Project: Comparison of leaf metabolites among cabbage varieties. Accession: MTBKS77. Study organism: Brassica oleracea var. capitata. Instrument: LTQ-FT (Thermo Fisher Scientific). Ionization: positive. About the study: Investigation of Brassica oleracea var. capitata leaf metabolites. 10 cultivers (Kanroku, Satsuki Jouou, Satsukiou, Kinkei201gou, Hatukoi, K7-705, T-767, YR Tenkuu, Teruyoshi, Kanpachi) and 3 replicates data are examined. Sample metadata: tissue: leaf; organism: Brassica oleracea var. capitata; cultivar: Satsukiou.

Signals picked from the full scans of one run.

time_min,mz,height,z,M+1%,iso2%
46.18,377.046,1.4e4,-,-,-
46.21,327.271,2.4e4,-,-,-
46.21,376.021,1.7e4,-,-,-
46.21,397.383,1.5e4,-,-,-
46.21,609.238,1.3e4,-,-,-
46.21,888.532,1.3e4,-,-,-
46.21,1139.571,1.1e4,-,-,-
46.21,785.590,6.3e3,-,-,-
46.25,381.035,4.5e4,-,-,-
46.25,308.000,2.9e4,-,-,-
46.25,249.206,1.6e4,-,-,-
46.25,1104.708,1.5e4,-,-,-
46.25,818.914,1.4e4,-,-,-
46.25,1293.755,1.3e4,-,-,-
46.25,359.750,1.3e4,-,-,-
46.25,595.471,1.1e4,-,-,-
46.25,1102.637,8.2e3,-,-,-
46.25,540.599,7.7e3,-,-,-
46.28,713.503,1.3e4,-,-,-
46.31,756.540,8.9e3,-,-,-
46.31,1119.768,6.4e3,-,-,-
46.34,731.461,1.3e4,-,-,-
46.34,1118.796,6.2e3,-,-,-
46.37,725.475,1.1e4,-,-,-
46.37,379.047,9.1e3,-,-,-
46.37,381.029,8.4e3,-,-,-
46.37,709.511,6.6e3,-,-,-
46.40,597.487,2.6e4,-,-,-
46.40,540.622,1.0e4,-,-,-
46.40,1084.689,1.0e4,-,-,-
46.40,810.958,8.7e3,-,-,-
46.40,419.321,7.6e3,-,-,-
46.40,376.051,5.8e3,-,-,-
46.44,327.271,2.0e4,-,-,-
46.44,1146.755,1.1e4,-,-,-
46.44,391.284,8.3e3,-,-,-
46.44,1139.582,7.8e3,-,-,-
46.44,726.377,6.8e3,-,-,-
46.47,1123.716,3.0e4,-,-,-
46.47,420.319,2.3e4,-,-,-
46.47,900.532,2.2e4,-,-,-
46.47,338.341,1.7e4,-,-,-
46.47,1021.766,1.5e4,-,-,-
46.47,1101.634,1.4e4,-,-,-
46.47,686.453,6.3e3,-,-,-
46.50,419.315,4.6e4,-,-,-
46.50,309.997,2.5e4,-,-,-
46.50,883.506,1.7e4,-,-,-
46.50,389.111,9.0e3,-,-,-
46.53,556.173,1.9e4,-,-,-
46.53,599.503,1.2e4,-,-,-
46.53,540.593,1.2e4,-,-,-
46.53,269.812,1.0e4,-,-,-
46.53,640.286,1.0e4,-,-,-
46.53,610.306,9.0e3,-,-,-
46.53,419.303,7.5e3,-,-,-
46.53,834.543,6.8e3,-,-,-
46.56,381.035,4.2e4,-,-,-
46.56,740.523,3.3e4,1,45,-
46.56,469.353,3.2e4,-,-,-
46.56,380.039,2.1e4,-,-,-
46.56,463.131,1.7e4,-,-,-
46.56,1121.732,1.6e4,-,-,-
46.59,554.158,9.3e3,-,-,-
46.59,223.524,8.3e3,-,-,-
46.62,308.000,3.0e4,-,-,-
46.62,688.490,7.2e3,-,-,-
46.66,327.271,2.7e4,-,-,-
46.66,253.086,1.7e4,-,-,-
46.66,1139.564,1.3e4,-,-,-
46.69,419.315,4.6e4,-,-,-
46.69,338.342,1.8e4,-,-,-
46.69,1319.770,1.2e4,-,-,-
46.72,541.281,3.3e4,-,-,-
46.72,1119.766,7.9e3,-,-,-
46.75,757.558,3.1e4,1,40,-
46.75,345.282,1.6e4,-,-,-
46.78,236.182,3.3e4,-,-,-
46.78,309.997,2.4e4,-,-,-
46.78,729.526,1.9e4,-,-,-
46.78,810.939,1.2e4,-,-,-
46.78,630.191,1.0e4,-,-,-
46.78,1140.581,9.9e3,-,-,-
46.78,711.513,7.0e3,-,-,-
46.78,1102.774,6.8e3,-,-,-
46.81,359.743,1.3e4,-,-,-
46.81,1318.759,1.2e4,-,-,-
46.85,266.232,2.1e4,-,-,-
46.85,712.489,1.5e4,-,-,-
46.85,725.476,1.2e4,-,-,-
46.85,726.442,1.1e4,-,-,-
46.85,711.463,8.9e3,-,-,-
46.85,1118.794,7.8e3,-,-,-
46.85,540.593,7.5e3,-,-,-
46.88,381.035,3.8e4,-,-,-
46.88,377.048,1.0e4,-,-,-
46.88,325.321,1.0e4,-,-,-
46.88,1102.637,8.9e3,-,-,-
46.88,757.467,6.7e3,-,-,-
46.91,327.271,3.0e4,-,-,-
46.91,610.307,8.1e3,-,-,-
46.94,493.117,2.8e4,-,-,-
46.94,378.018,1.3e4,-,-,-
46.94,1123.534,1.1e4,-,-,-
46.94,742.539,1.0e4,-,-,-
46.94,710.452,8.4e3,-,-,-
46.94,1125.726,8.3e3,-,-,-
46.94,236.177,7.9e3,-,-,-
47.00,1139.575,9.8e3,-,-,-
47.04,380.022,2.5e4,-,-,-
47.04,1101.614,1.5e4,1,76,-
47.04,539.633,1.2e4,-,-,-
47.04,235.165,1.0e4,-,-,-
47.04,756.539,9.3e3,-,-,-
47.04,756.516,9.2e3,-,-,-
47.04,673.481,6.5e3,-,-,-
47.04,685.507,6.3e3,-,-,-
47.07,551.853,1.7e4,-,-,-
47.07,249.206,1.4e4,-,-,-
47.07,709.510,7.7e3,-,-,-
47.07,810.454,7.4e3,2,104,-
47.07,740.485,7.3e3,-,-,-
47.13,702.476,9.7e3,-,-,-
47.13,699.460,6.2e3,-,-,-
47.16,266.232,2.6e4,-,-,-
47.16,1139.697,9.1e3,-,-,-
47.16,683.464,7.0e3,-,-,-
47.20,758.563,9.0e3,-,-,-
47.20,688.491,7.9e3,-,-,-
47.20,224.185,5.6e3,-,-,-
47.23,574.491,2.1e4,-,-,-
47.23,851.548,1.9e4,-,-,-
47.23,802.560,1.5e4,-,-,-
47.23,235.174,1.4e4,-,-,-
47.23,1065.639,9.4e3,-,-,-
47.23,545.944,8.1e3,-,-,-
47.23,727.340,5.9e3,-,-,-
47.29,309.997,2.3e4,-,-,-
47.29,833.500,1.8e4,-,-,-
47.29,235.165,1.0e4,-,-,-
47.35,850.545,3.1e4,-,-,-
47.35,703.510,2.5e4,-,-,-
47.35,327.271,2.1e4,-,-,-
47.39,378.018,1.4e4,-,-,-
47.39,310.001,5.8e3,-,-,-
47.42,269.812,1.3e4,-,-,-
47.42,776.233,6.9e3,-,-,-
47.45,712.489,1.2e4,-,-,-
47.45,641.270,9.4e3,-,-,-
47.48,309.997,2.0e4,-,-,-
47.51,308.000,3.3e4,-,-,-
47.51,1102.614,8.9e3,-,-,-
47.51,998.768,8.8e3,-,-,-
47.54,784.586,1.9e4,-,-,-
47.54,497.111,9.1e3,-,-,-
47.54,850.496,7.1e3,-,-,-
47.58,810.901,3.3e4,-,-,-
47.58,573.487,2.6e4,-,-,-
47.58,871.574,1.2e4,-,-,-
47.58,741.527,1.0e4,-,-,-
47.58,1294.756,1.0e4,-,-,-
47.58,727.489,9.4e3,-,-,-
47.61,419.315,4.3e4,-,-,-
47.61,425.266,1.8e4,-,-,-
47.61,376.021,1.7e4,-,-,-
47.61,310.310,1.4e4,-,-,-
47.61,379.044,1.2e4,-,-,-
47.61,731.462,1.1e4,-,-,-
47.61,685.496,1.1e4,-,-,-
47.61,709.496,1.1e4,-,-,-
47.61,1320.777,1.0e4,-,-,-
47.61,1125.727,9.7e3,-,-,-
47.64,541.282,2.6e4,-,-,-
47.64,266.232,2.4e4,-,-,-
47.64,249.206,9.3e3,-,-,-
47.67,610.296,1.1e4,-,-,-
47.67,480.157,1.1e4,-,-,-
47.67,703.214,1.0e4,-,-,-
47.67,712.457,1.0e4,-,-,-
47.70,711.463,1.1e4,-,-,-
47.70,1121.641,9.7e3,-,-,-
47.73,1118.765,1.3e4,-,-,-
47.73,279.159,7.8e3,-,-,-
47.76,1101.632,1.3e4,-,-,-
47.76,539.624,1.3e4,-,-,-
47.76,710.469,9.5e3,-,-,-
47.79,709.510,8.4e3,-,-,-
47.79,391.284,8.4e3,-,-,-
47.79,757.467,7.0e3,-,-,-
47.83,266.232,2.3e4,-,-,-
47.83,310.310,2.1e4,-,-,-
47.83,610.306,5.6e3,-,-,-
47.86,698.447,2.5e4,1,51,-
47.86,776.231,8.8e3,-,-,-
47.89,833.472,1.0e4,1,68,-
47.89,1102.769,9.9e3,-,-,-
47.89,727.330,6.6e3,-,-,-
47.92,419.315,4.6e4,1,41,-
47.92,728.523,3.3e4,-,-,-
47.92,1319.767,1.4e4,-,-,-
47.95,1123.716,3.5e4,-,-,-
47.95,235.165,1.4e4,-,-,-
47.95,269.813,1.1e4,-,-,-
47.95,382.035,8.2e3,-,-,-
47.95,1139.735,7.2e3,-,-,-
47.98,685.467,1.1e4,-,-,-
47.98,381.026,6.6e3,-,-,-
48.02,693.421,4.7e4,1,44,-
48.02,710.448,3.5e4,1,57,24
48.02,309.997,2.7e4,-,-,-
48.02,353.268,2.6e4,-,-,-
48.02,728.367,7.2e3,-,-,-
48.05,308.000,3.6e4,-,-,-
48.05,537.149,1.7e4,-,-,-
48.05,1101.767,8.3e3,-,-,-
48.08,378.018,1.6e4,-,-,-
48.08,198.185,6.9e3,-,-,-
48.11,309.997,2.8e4,-,-,-
48.11,327.271,2.5e4,-,-,-
48.11,345.282,1.4e4,-,-,-
48.11,672.467,1.1e4,-,-,-
48.11,687.487,9.4e3,-,-,-
48.11,728.510,6.5e3,-,-,-
48.14,1140.577,9.4e3,-,-,-
48.17,555.175,2.1e4,-,-,-
48.17,715.510,2.0e4,1,40,-
48.17,811.402,1.7e4,-,-,-
48.17,1145.802,8.0e3,-,-,-
48.17,419.304,6.4e3,-,-,-
48.20,686.447,1.4e4,-,-,-
48.20,716.597,1.4e4,-,-,-
48.24,609.269,1.7e4,-,-,-
48.24,1119.768,1.0e4,-,-,-
48.24,711.463,8.0e3,-,-,-
48.27,712.490,1.2e4,-,-,-
48.27,1134.747,1.1e4,-,-,-
48.27,709.496,8.4e3,-,-,-
48.27,702.473,5.6e3,-,-,-
48.27,540.929,5.4e3,-,-,-
48.30,1495.756,1.6e4,-,-,-
48.30,608.268,1.2e4,-,-,-
48.33,419.315,4.7e4,-,-,-
48.33,1065.637,1.2e4,-,-,-
48.33,223.530,1.1e4,-,-,-
48.36,714.507,4.9e4,-,-,-
48.36,641.270,1.4e4,-,-,-
48.36,630.191,1.2e4,-,-,-
48.36,1085.694,1.1e4,-,-,-
48.36,776.232,9.4e3,-,-,-
48.39,382.029,3.1e4,-,-,-
48.42,716.534,3.9e4,1,31,-
48.42,327.271,2.7e4,-,-,-
48.42,716.553,2.5e4,1,55,-
48.42,716.584,2.5e4,-,-,-
48.42,811.919,2.3e4,-,-,-
48.42,309.997,2.1e4,-,-,-
48.42,1324.843,1.4e4,-,-,-
48.42,810.455,8.7e3,-,-,-
48.42,1294.758,7.3e3,-,-,-
48.46,266.232,2.4e4,-,-,-
48.46,541.281,2.3e4,-,-,-
48.46,378.018,1.7e4,-,-,-
48.46,731.462,1.2e4,-,-,-
48.46,717.602,8.7e3,-,-,-
48.49,380.040,2.2e4,-,-,-
48.49,1101.616,1.5e4,-,-,-
48.49,551.853,1.4e4,-,-,-
48.49,738.549,1.4e4,-,-,-
48.52,802.559,1.2e4,-,-,-
48.52,711.470,7.6e3,-,-,-
48.52,469.338,6.7e3,-,-,-
48.55,376.021,1.7e4,-,-,-
48.55,1139.693,1.1e4,-,-,-
48.55,717.544,1.0e4,-,-,-
48.55,235.187,8.0e3,-,-,-
48.58,698.448,3.5e4,1,43,-
48.58,308.000,3.4e4,-,-,-
48.58,235.185,1.4e4,-,-,-
48.58,1102.639,7.0e3,-,-,-
48.61,752.523,1.4e4,-,-,-
48.61,379.046,1.3e4,-,-,-
48.64,1124.721,3.3e4,-,-,-
48.64,693.421,2.8e4,-,-,-
48.64,710.448,2.2e4,-,-,-
48.64,726.377,1.2e4,-,-,-
48.64,1140.570,1.0e4,-,-,-
48.64,540.593,9.5e3,-,-,-
48.64,728.366,9.3e3,-,-,-
48.67,599.503,1.3e4,-,-,-
48.67,1140.621,7.3e3,-,-,-
48.70,235.165,1.2e4,-,-,-
48.70,1120.648,9.1e3,-,-,-
48.70,382.037,8.2e3,-,-,-
48.70,811.439,7.5e3,-,-,-
48.74,711.483,8.3e3,-,-,-
48.74,685.507,6.9e3,-,-,-
48.77,249.206,1.1e4,-,-,-
48.77,1119.768,1.0e4,-,-,-
48.77,1139.617,6.7e3,-,-,-
48.80,309.997,2.7e4,-,-,-
48.80,1220.780,1.2e4,-,-,-
48.80,731.462,9.7e3,-,-,-
48.80,519.139,8.3e3,-,-,-
48.80,726.343,7.3e3,-,-,-
48.83,818.914,1.3e4,-,-,-
48.83,810.437,1.3e4,-,-,-
48.83,497.111,9.1e3,-,-,-
48.86,1125.762,7.1e3,-,-,-
48.86,1084.518,6.4e3,-,-,-
48.89,726.378,7.2e3,-,-,-
48.92,377.046,1.0e4,-,-,-
48.95,703.213,1.2e4,-,-,-
48.95,694.452,1.0e4,-,-,-
48.95,1125.726,9.0e3,-,-,-
48.95,707.433,7.6e3,-,-,-
48.95,1139.846,6.1e3,-,-,-
48.98,609.270,2.3e4,-,-,-
48.98,811.402,1.3e4,-,-,-
48.98,1101.615,1.2e4,-,-,-
49.01,1104.707,1.3e4,-,-,-
49.01,1139.695,1.2e4,1,53,-
49.01,539.616,1.1e4,-,-,-
49.01,623.287,1.0e4,-,-,-
49.03,266.232,1.9e4,-,-,-
49.03,984.590,1.5e4,-,-,-
49.03,726.391,6.9e3,-,-,-
49.06,419.315,1.9e4,-,-,-
49.06,716.524,9.0e3,-,-,-
49.06,1124.538,8.4e3,-,-,-
49.06,728.367,7.6e3,-,-,-
49.09,309.997,2.4e4,-,-,-
49.09,851.548,1.5e4,-,-,-
49.09,378.053,5.8e3,-,-,-
49.12,802.560,1.9e4,-,-,-
49.12,697.481,1.2e4,-,-,-
49.12,688.491,1.1e4,-,-,-
49.12,269.815,1.1e4,-,-,-
49.12,610.274,9.9e3,-,-,-
49.15,541.281,1.6e4,-,-,-
49.15,1065.639,1.1e4,-,-,-
49.15,727.488,6.1e3,-,-,-
49.18,470.357,1.0e4,-,-,-
49.18,1122.645,1.0e4,-,-,-
49.18,612.289,9.7e3,-,-,-
49.18,1320.773,7.6e3,-,-,-
49.21,308.000,3.1e4,-,-,-
49.21,266.232,1.8e4,-,-,-
49.21,1127.691,8.9e3,-,-,-
49.24,377.046,1.2e4,-,-,-
49.24,725.495,1.2e4,-,-,-
49.24,382.036,6.8e3,-,-,-
49.24,609.319,5.4e3,-,-,-
49.26,1107.673,1.5e4,-,-,-
49.26,811.399,1.0e4,-,-,-
49.26,610.296,8.7e3,-,-,-
49.26,1146.755,7.1e3,-,-,-
49.26,810.335,6.8e3,2,81,-
49.26,628.171,6.8e3,-,-,-
49.29,376.021,1.7e4,-,-,-
49.29,430.371,9.5e3,-,-,-
49.29,712.489,9.3e3,-,-,-
49.32,609.269,1.5e4,-,-,-
49.32,776.233,1.1e4,-,-,-
49.32,585.462,5.8e3,-,-,-
49.35,726.469,6.7e3,-,-,-
49.35,420.319,6.5e3,-,-,-
49.38,327.271,2.0e4,-,-,-
49.38,1139.574,1.4e4,-,-,-
49.38,783.573,8.7e3,-,-,-
49.41,379.029,1.6e4,-,-,-
49.41,539.633,1.3e4,-,-,-
49.41,1220.785,1.3e4,-,-,-
49.41,359.749,1.2e4,-,-,-
49.41,1101.768,1.2e4,-,-,-
49.41,610.306,8.7e3,-,-,-
49.41,378.053,8.1e3,-,-,-
49.44,827.564,1.3e4,-,-,-
49.44,382.019,6.3e3,-,-,-
49.44,1139.856,5.5e3,-,-,-
49.47,782.571,1.8e4,-,-,-
49.47,1139.696,1.1e4,-,-,-
49.50,376.022,2.1e4,-,-,-
49.50,403.232,1.8e4,-,-,-
49.50,1315.740,1.0e4,-,-,-
49.54,308.000,3.5e4,-,-,-
49.54,382.029,3.0e4,-,-,-
49.54,826.560,2.6e4,-,-,-
49.54,541.282,1.5e4,-,-,-
49.57,381.035,4.4e4,-,-,-
49.57,1218.777,3.0e4,1,85,-
49.57,266.232,1.8e4,-,-,-
49.57,764.568,1.7e4,1,77,-
49.57,1022.769,1.3e4,-,-,-
49.57,376.051,8.3e3,-,-,-
49.60,998.769,1.8e4,-,-,-
49.60,747.489,1.8e4,1,41,-
49.60,1041.780,1.5e4,-,-,-
49.60,1319.773,1.0e4,-,-,-
49.60,1127.692,8.6e3,-,-,-
49.63,1122.537,2.5e4,-,-,-
